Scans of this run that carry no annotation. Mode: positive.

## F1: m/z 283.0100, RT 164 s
132.983 999
177.082 936
89.042 719
265.156 253
195.119 160
266.171 128
239.225 101
221.075 86
177.933 48
255.267 32

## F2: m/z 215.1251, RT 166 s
118.980 999
83.090 306
101.025 245
97.061 232
164.998 149
183.128 61
159.095 60
187.136 55
128.853 48
137.132 35

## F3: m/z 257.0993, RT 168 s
159.044 999
238.300 226
239.231 220
117.083 128
240.190 104
211.265 80
225.005 76
215.109 67
171.122 63
142.171 53

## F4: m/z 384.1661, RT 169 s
367.166 999
365.355 938
366.347 915
175.051 412
106.938 288
247.204 265
325.981 222
157.161 219
302.094 207
191.199 201

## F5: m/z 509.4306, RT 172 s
356.190 999
478.262 342
154.039 294
357.118 47
426.868 24
123.026 23
368.886 16
479.220 16
338.267 15
492.245 15

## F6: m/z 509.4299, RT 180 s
356.235 999
154.087 332
478.384 276
491.371 38
123.058 34
357.321 33
338.293 13
451.008 11
477.392 10

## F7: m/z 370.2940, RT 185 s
123.001 999
154.072 316
199.095 275
98.099 111
217.086 106
95.079 96
339.228 94
314.286 34
220.125 33
189.134 31

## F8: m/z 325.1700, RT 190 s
262.081 999
280.040 811
108.979 317
307.191 176
263.104 95
281.059 57
116.119 28
110.025 24
166.100 19
264.075 17

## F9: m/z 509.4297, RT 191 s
356.168 999
154.035 306
478.312 299
357.241 60
123.087 32
491.215 28
479.399 16
426.930 12
476.758 11
450.827 10

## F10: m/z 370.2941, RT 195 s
123.003 999
154.080 411
199.077 325
81.115 120
98.133 120
217.205 96
339.197 80
95.084 61
203.169 50
177.810 34

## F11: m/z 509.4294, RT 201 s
356.187 999
154.025 305
478.307 299
491.325 31
123.052 29
357.170 19
450.949 18
438.286 15
449.247 11
472.990 11

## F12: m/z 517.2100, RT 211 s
459.130 999
499.290 308
457.124 194
472.998 65
393.373 50
481.280 50
508.737 40
307.217 39
378.395 36
471.239 34

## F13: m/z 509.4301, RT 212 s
356.219 999
478.400 265
154.022 221
123.020 34
357.233 29
338.197 23
491.328 21
479.372 19
451.104 15
490.185 15

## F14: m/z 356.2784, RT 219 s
123.047 999
140.106 704
325.264 110
154.188 107
199.042 100
338.214 87
185.155 82
339.219 67
296.282 66
298.957 45

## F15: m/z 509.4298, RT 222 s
356.194 999
478.304 290
154.048 269
491.265 52
123.000 39
479.340 26
357.275 22
451.244 15
427.042 14
448.910 14

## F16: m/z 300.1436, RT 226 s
283.144 999
240.030 353
282.274 169
272.128 159
255.227 127
241.167 127
242.106 126
244.218 116
258.939 108
165.119 80

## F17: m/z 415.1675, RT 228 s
370.093 999
177.991 703
118.984 317
312.128 177
310.195 95
397.273 72
371.208 61
369.269 58
295.114 46
355.199 45

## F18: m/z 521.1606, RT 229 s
502.506 999
503.554 648
264.273 230
504.320 142
280.347 69
485.371 57
461.169 56
265.273 42
489.408 40
477.256 35

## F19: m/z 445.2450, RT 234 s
427.293 999
409.196 414
428.973 310
333.062 243
362.910 212
384.667 159
386.981 147
399.134 128
402.679 107
418.748 94

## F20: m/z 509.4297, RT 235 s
356.281 999
154.058 268
478.354 242
491.264 62
123.104 40
357.351 37
479.310 22
477.545 15
473.247 11
426.946 10

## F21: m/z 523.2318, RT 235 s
433.154 999
387.189 807
465.179 789
168.138 466
504.499 439
438.263 355
211.943 294
477.188 286
390.199 265
133.875 252

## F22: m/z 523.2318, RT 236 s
465.082 999
505.171 97
504.445 93
506.085 70
240.268 54
463.150 49
438.201 32
335.104 24
123.085 21
144.988 20

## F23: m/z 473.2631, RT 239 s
409.174 999
199.021 276
455.352 238
119.085 153
437.342 125
437.270 122
256.844 71
149.017 60

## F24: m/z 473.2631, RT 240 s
437.266 999
455.295 725
413.096 262
414.995 233
409.114 171
454.398 127
341.308 106
357.264 93
321.242 83
249.244 74

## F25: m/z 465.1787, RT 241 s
433.120 999
387.153 662
409.064 383
331.127 44
377.062 28
447.321 27
369.173 11

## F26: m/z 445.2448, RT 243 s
427.331 999
409.289 349
385.270 297
362.975 267
240.897 245
399.390 190
429.118 162
401.464 150
346.297 116
427.992 115

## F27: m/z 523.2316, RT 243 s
465.181 999
463.089 52
438.804 38
505.382 34
487.325 34
497.234 34
466.012 28
488.146 25
441.022 24
355.179 24

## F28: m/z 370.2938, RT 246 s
123.025 999
154.076 384
199.107 355
98.100 127
81.104 127
217.027 106
339.201 70
95.038 58
78.978 37
244.175 37

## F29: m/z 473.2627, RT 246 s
409.174 999
119.086 229
319.318 194
459.537 187
112.910 181
321.204 181
471.466 175
465.950 172
133.022 171
144.915 171

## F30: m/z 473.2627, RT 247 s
455.135 999
437.441 567
415.320 325
409.256 261
456.207 241
329.318 218
417.113 172
427.397 120
205.096 111
419.472 97

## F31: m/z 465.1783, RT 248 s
433.088 999
387.122 698
409.038 464
331.073 50
377.042 33
432.451 22
369.102 13
447.134 12

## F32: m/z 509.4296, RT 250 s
356.216 999
154.047 306
478.320 285
491.345 39
123.053 35
357.358 34
465.237 15
451.130 13
479.342 11
453.016 11

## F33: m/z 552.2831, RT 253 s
433.153 999
465.179 795
387.192 701
331.130 447
409.116 305
377.091 260
369.183 51
449.893 43
227.152 43
487.059 40

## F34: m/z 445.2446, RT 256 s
427.305 999
436.911 345
384.949 302
387.182 256
401.132 198
427.921 198
409.253 165
371.285 154
291.228 149
333.056 148

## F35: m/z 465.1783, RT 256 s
433.085 999
387.146 641
409.055 449
331.124 48
377.051 27
369.236 12

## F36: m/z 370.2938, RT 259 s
123.025 999
154.114 329
199.163 295
339.291 109
217.080 104
98.104 52
243.248 36
312.220 30
311.331 16
286.248 15

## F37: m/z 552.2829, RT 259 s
433.153 999
465.179 779
387.193 757
331.130 412
409.118 213
377.092 167
398.216 59
164.920 57
146.021 56
150.947 54

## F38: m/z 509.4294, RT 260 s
356.225 999
154.052 281
478.334 262
491.266 60
357.337 47
123.095 40
465.231 30
479.406 23
453.024 18

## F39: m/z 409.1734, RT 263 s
377.006 999
331.090 616
391.184 55
352.056 45
353.040 32
327.084 18
283.239 15
313.127 14
349.231 12
245.165 12

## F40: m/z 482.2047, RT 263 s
140.143 999
339.249 227
342.264 222
203.006 160
141.146 88
400.897 77
100.080 75
260.963 73
160.817 69

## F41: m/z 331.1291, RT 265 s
275.092 999
174.985 812
231.060 446
82.979 158
227.030 112
181.026 87
100.971 65
313.216 34
271.117 15
301.169 13

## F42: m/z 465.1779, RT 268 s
433.158 999
387.163 646
409.107 234
331.161 46
377.096 32
369.262 11

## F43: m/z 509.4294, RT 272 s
356.235 999
154.042 339
478.318 265
491.222 67
453.135 65
357.213 49
122.957 28
479.281 25
449.222 24
465.121 12

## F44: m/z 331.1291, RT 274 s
275.108 999
174.974 806
231.022 436
83.050 172
227.059 107
181.001 81
101.083 65
313.229 24
301.126 18
276.200 14

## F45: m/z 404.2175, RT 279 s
386.344 999
387.177 919
349.136 614
287.174 607
348.155 532
372.308 414
266.328 408
368.326 330
345.249 318
117.053 318

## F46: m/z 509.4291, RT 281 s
356.173 999
154.026 290
478.308 270
453.073 154
491.304 38
123.075 28
451.148 12
492.177 10

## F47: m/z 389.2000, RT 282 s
333.135 999
332.133 285
389.199 145
277.073 66
175.015 59
176.019 41
233.083 36
331.128 36
177.020 33
276.071 32

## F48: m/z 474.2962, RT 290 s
387.151 999
456.271 323
457.216 311
438.266 227
414.365 168
417.029 165
357.136 163
437.215 129
455.295 127
439.124 82

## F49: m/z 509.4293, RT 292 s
356.285 999
478.379 324
154.087 287
453.123 142
491.290 58
123.041 31
357.088 24
451.334 12
449.233 11
369.275 10

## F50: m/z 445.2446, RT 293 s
427.253 999
429.069 326
409.417 306
362.873 217
385.409 114
305.345 114
384.782 114
315.091 103
399.358 102
381.382 95

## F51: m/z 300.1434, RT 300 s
244.078 999
282.279 748
283.126 404
241.022 172
279.765 130
241.926 125
200.119 98
174.202 89
254.144 71
262.080 63

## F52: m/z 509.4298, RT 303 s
356.277 999
478.387 268
154.055 267
491.364 63
453.112 60
449.202 24
123.106 23
184.152 18

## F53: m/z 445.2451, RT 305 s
427.293 999
429.129 328
363.099 224
399.406 203
385.406 199
387.144 167
409.165 153
391.285 140
341.313 137
428.263 112

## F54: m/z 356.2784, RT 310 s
140.055 999
123.006 906
185.103 173
154.169 156
81.105 125
297.180 101
217.189 99
338.250 74
216.200 73
339.415 71

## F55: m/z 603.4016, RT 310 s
287.236 999
155.010 589
269.226 581
361.273 334
441.239 229
189.163 152
203.179 147
259.241 113
245.226 94
317.063 83

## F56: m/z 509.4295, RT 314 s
356.233 999
154.077 312
478.423 290
453.157 81
491.408 49
123.076 25
454.301 21
357.303 20
339.309 19
449.209 18

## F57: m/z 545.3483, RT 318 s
509.379 999
527.365 117
513.218 68
485.136 59
478.179 33
518.474 32
489.183 31
440.710 23
388.072 23
375.127 18

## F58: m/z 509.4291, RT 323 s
356.205 999
154.034 255
478.308 226
453.146 185
491.254 63
123.103 31
454.149 25
339.345 18
473.353 15

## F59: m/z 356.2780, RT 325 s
123.112 999
140.127 793
356.283 701
297.172 194
185.161 138
99.046 86
199.063 83
339.373 65
338.339 57
217.228 49

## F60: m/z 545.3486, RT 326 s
509.408 999
527.396 189
487.379 64
201.034 49
459.829 47
513.156 45
461.205 43
264.098 40
251.178 39
457.796 34

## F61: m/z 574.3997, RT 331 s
375.172 999
431.233 686
487.295 239
455.184 180
518.273 134
571.581 126
415.080 115
182.206 111
122.026 108
334.211 105

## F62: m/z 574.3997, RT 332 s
487.269 999
556.438 680
557.307 576
431.244 311
555.455 270
515.261 197
516.416 181
482.493 166
514.326 164
377.240 119

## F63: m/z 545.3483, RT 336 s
509.389 999
527.422 203
526.348 145
486.292 137
184.065 135
528.307 78
513.587 67
186.125 65
444.945 50
485.422 50

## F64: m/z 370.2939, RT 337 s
123.053 999
154.140 332
199.108 283
217.222 113
98.043 95
339.318 75
139.013 44
258.302 29
121.052 28
135.167 23

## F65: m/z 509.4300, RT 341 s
356.264 999
453.200 336
478.368 300
154.106 296
454.192 85
491.353 72
339.221 24
123.091 21
479.214 17

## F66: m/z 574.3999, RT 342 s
375.171 999
431.234 860
487.298 169
455.192 129
402.319 99
551.542 94
439.952 92
236.182 91
122.022 90
534.957 87

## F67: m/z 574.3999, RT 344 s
487.253 999
556.455 730
574.401 587
557.356 305
431.379 175
452.373 173
542.320 143
538.486 135
514.307 121
515.746 116

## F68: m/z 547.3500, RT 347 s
530.344 999
529.471 618
538.271 338
509.356 325
487.189 323
511.447 186
538.945 163
528.692 157
488.349 149
515.393 143

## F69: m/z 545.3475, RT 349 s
509.398 999
526.301 488
527.344 97
484.246 79
260.128 56
297.190 54
185.127 53
491.260 49
211.976 49
501.175 49

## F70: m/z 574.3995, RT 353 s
487.286 999
431.144 400
556.401 255
452.389 234
555.460 207
451.340 137
514.426 117
557.362 110
542.297 93
420.412 66

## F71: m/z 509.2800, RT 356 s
453.126 999
356.213 599
154.054 180
478.376 179
491.312 47
339.216 37

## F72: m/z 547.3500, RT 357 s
529.371 999
487.221 798
530.413 646
528.459 493
488.358 240
432.236 166
501.368 87
509.418 87
403.386 85
511.408 77

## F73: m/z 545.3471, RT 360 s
527.361 999
509.502 479
526.301 400
184.186 245
185.044 154
443.161 73
183.102 54
186.121 48
258.136 39
459.984 29

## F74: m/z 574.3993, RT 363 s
487.259 999
556.452 682
516.303 469
431.259 365
557.447 196
538.775 167
555.456 157
493.228 148
459.367 147
489.372 133

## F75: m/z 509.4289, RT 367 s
356.190 999
478.297 294
154.034 279
491.240 45
453.138 36
123.047 27
449.281 15
479.212 13
454.192 13
357.099 11

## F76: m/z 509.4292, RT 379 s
356.198 999
154.051 319
478.308 283
123.059 40
491.277 39
357.059 20
449.281 13

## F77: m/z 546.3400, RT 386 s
184.073 999
185.077 390
186.077 246
104.107 47
528.334 23
124.999 22
105.110 15

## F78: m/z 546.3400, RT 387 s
183.984 999
528.239 750
527.271 432
184.985 369
185.978 176
529.227 32
526.284 31
124.860 25

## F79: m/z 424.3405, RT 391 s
424.345 999
245.234 266
263.214 177
365.264 109
269.238 99
179.103 98
175.109 94
283.206 80
255.181 78
189.109 77

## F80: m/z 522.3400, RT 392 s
184.073 999
185.076 379
186.077 270
504.334 35
104.106 30
124.999 21
522.346 16
105.110 14

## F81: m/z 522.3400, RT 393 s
184.012 999
504.281 959
185.037 435
186.025 245
503.367 190
502.368 30
124.905 21
485.287 14
486.428 11

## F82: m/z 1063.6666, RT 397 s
184.073 999
544.339 196
104.107 147
520.339 42
526.329 40
125.000 33
258.110 12
502.328 11

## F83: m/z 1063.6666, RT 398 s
544.285 999
520.272 853
623.344 280
526.271 160
502.277 104
558.304 82
727.271 58
534.296 48
543.388 44
1004.546 26

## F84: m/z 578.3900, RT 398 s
520.243 999
560.305 104
559.405 93
561.248 25
542.458 22
165.008 22
280.285 16
144.150 15
464.276 14
403.434 13

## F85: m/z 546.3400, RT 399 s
184.073 999
104.107 396
185.076 340
186.077 198
546.345 168
105.110 119
528.335 84
527.332 25
124.999 24
258.110 12

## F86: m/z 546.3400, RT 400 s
527.321 999
528.274 988
184.013 498
185.039 175
186.055 56
526.334 42
529.262 31
124.950 12

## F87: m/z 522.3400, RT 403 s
504.258 999
183.997 331
503.283 246
184.996 129
185.984 75
502.299 37

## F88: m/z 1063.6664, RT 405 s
184.073 999
104.107 579
544.338 469
520.339 462
502.328 92
526.328 84
484.251 32
258.109 32
483.247 30
125.000 29

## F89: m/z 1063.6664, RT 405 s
544.277 999
520.267 834
623.341 267
647.371 260
526.273 148
502.246 140
558.305 66
543.258 65
534.281 61
542.311 43

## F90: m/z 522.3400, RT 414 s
504.292 999
184.019 236
185.031 106
503.347 105
186.020 67
502.287 38

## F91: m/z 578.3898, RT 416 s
520.287 999
559.462 218
560.449 133
211.077 51
279.291 47
147.040 45
165.121 40
542.488 33
403.449 32
541.491 32

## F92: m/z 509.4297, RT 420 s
491.235 999
356.188 649
183.951 360
490.240 326
385.174 305
154.059 187
478.266 182
146.864 105
185.054 76
363.193 46

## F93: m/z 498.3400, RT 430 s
184.073 999
185.077 406
186.077 315
104.106 41
480.332 30
200.164 16
124.999 12

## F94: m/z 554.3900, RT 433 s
184.072 999
255.231 891
104.106 632
298.333 628
97.918 455
118.034 433
444.030 427
126.984 417
329.912 403
390.897 388

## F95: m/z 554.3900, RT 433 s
496.298 999
554.386 153
413.281 58
537.447 47
536.490 35
518.433 15
494.333 11

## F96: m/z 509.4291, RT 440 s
356.283 999
154.096 320
491.350 297
478.391 276
184.076 85
385.284 68
185.103 43
357.364 38
490.381 33
123.027 33

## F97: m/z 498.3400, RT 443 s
184.073 999
104.107 374
185.076 370
186.077 201
498.345 189
105.110 122
480.335 77
479.332 44
315.280 17
314.276 16

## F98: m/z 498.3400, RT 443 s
479.355 999
184.058 386
480.245 239
185.032 120
104.108 100
105.106 39
186.022 21

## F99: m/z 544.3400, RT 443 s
485.263 999
146.982 609
544.337 435
184.073 400
339.289 313
104.107 166
361.271 47
526.329 38

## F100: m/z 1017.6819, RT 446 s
184.073 999
496.339 251
104.107 158
522.354 55
478.328 45
125.000 31
497.342 31
185.076 21
258.110 14
504.343 13

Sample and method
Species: Homo sapiens
Acquired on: LTQ Velos ETD
Run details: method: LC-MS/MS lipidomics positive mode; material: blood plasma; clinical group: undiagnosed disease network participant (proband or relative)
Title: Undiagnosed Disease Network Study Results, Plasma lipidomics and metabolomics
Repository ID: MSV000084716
